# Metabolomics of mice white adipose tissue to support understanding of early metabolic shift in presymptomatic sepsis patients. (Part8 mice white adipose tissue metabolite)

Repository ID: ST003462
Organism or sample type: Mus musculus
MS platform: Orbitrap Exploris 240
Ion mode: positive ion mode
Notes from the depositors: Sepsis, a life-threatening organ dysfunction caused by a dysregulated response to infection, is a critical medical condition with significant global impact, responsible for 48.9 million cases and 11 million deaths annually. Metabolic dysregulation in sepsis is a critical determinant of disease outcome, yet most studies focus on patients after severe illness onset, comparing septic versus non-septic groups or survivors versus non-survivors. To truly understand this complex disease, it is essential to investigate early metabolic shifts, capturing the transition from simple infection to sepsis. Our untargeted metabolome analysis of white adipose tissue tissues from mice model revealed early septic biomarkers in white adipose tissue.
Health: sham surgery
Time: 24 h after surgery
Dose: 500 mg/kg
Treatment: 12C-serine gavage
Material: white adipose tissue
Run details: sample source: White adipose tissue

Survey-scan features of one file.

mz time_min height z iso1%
238.099 14.47 7.0e4 - -
700.427 14.47 6.0e4 - -
481.891 14.47 5.6e4 - -
383.352 14.47 5.2e4 - -
407.185 14.48 7.9e4 - -
609.881 14.48 6.4e4 - -
532.710 14.48 5.9e4 - -
282.204 14.48 5.6e4 - -
356.279 14.49 1.5e5 - -
521.773 14.49 7.6e4 - -
187.096 14.49 7.6e4 - -
70.073 14.49 6.9e4 - -
218.211 14.49 5.9e4 - -
114.066 14.49 5.2e4 - -
579.361 14.50 7.4e4 - -
237.148 14.50 6.8e4 - -
365.303 14.50 6.3e4 - -
85.101 14.50 6.2e4 - -
469.295 14.52 7.1e4 - -
152.969 14.52 6.4e4 - -
202.144 14.52 5.5e4 - -
716.437 14.53 7.3e4 - -
684.203 14.53 7.1e4 - -
299.162 14.53 5.9e4 - -
614.484 14.53 5.7e4 - -
431.777 14.53 5.4e4 - -
551.345 14.55 8.0e4 - -
380.337 14.55 6.3e4 - -
160.982 14.55 5.9e4 - -
237.185 14.56 7.2e4 - -
256.300 14.56 5.3e4 - -
587.868 14.57 7.4e4 - -
489.314 14.57 6.4e4 - -
195.101 14.57 5.9e4 - -
158.118 14.57 5.7e4 - -
207.174 14.58 6.2e4 - -
129.048 14.58 6.2e4 - -
573.359 14.58 6.0e4 - -
784.584 14.58 5.8e4 - -
350.326 14.59 6.6e4 - -
513.416 14.59 6.4e4 - -
631.894 14.59 5.3e4 - -
241.142 14.59 5.3e4 - -
172.170 14.60 7.7e4 - -
758.569 14.60 6.4e4 - -
380.301 14.60 6.3e4 - -
104.071 14.60 5.2e4 - -
155.047 14.60 5.1e4 - -
199.126 14.61 7.6e4 - -
543.842 14.61 7.5e4 - -
141.001 14.61 7.0e4 - -
199.133 14.61 6.8e4 - -
246.243 14.61 6.3e4 - -
210.110 14.61 6.2e4 - -
196.126 14.61 6.1e4 - -
491.309 14.62 7.9e4 - -
376.819 14.62 6.8e4 - -
337.932 14.62 6.3e4 - -
454.767 14.62 5.9e4 - -
225.185 14.62 5.8e4 - -
73.969 14.62 5.5e4 - -
285.206 14.64 6.7e4 - -
253.946 14.64 6.1e4 - -
88.022 14.65 7.1e4 - -
245.051 14.65 6.6e4 - -
85.101 14.65 6.4e4 - -
157.084 14.66 6.6e4 - -
114.055 14.66 5.1e4 - -
684.203 14.67 6.2e4 - -
216.085 14.67 5.7e4 - -
554.411 14.67 5.4e4 - -
334.308 14.68 1.1e5 - -
470.812 14.68 6.7e4 - -
148.097 14.68 5.9e4 - -
313.310 14.69 7.8e4 - -
804.490 14.69 7.1e4 - -
601.374 14.69 6.9e4 - -
647.559 14.69 5.9e4 - -
93.070 14.69 5.6e4 - -
716.437 14.69 5.5e4 - -
384.838 14.69 5.3e4 - -
573.358 14.70 7.4e4 - -
691.350 14.70 7.2e4 - -
331.889 14.70 6.7e4 - -
565.855 14.71 8.5e4 - -
439.379 14.71 6.2e4 - -
160.982 14.71 5.6e4 - -
251.164 14.71 5.5e4 - -
556.442 14.71 5.2e4 - -
287.269 14.72 6.0e4 - -
152.107 14.72 5.2e4 - -
238.099 14.73 6.7e4 - -
158.118 14.73 5.4e4 - -
191.143 14.73 5.3e4 - -
672.411 14.73 5.2e4 - -
440.268 14.74 7.0e4 - -
608.386 14.74 6.4e4 - -
355.287 14.74 5.8e4 - -
513.416 14.74 5.5e4 - -
207.159 14.76 7.4e4 - -
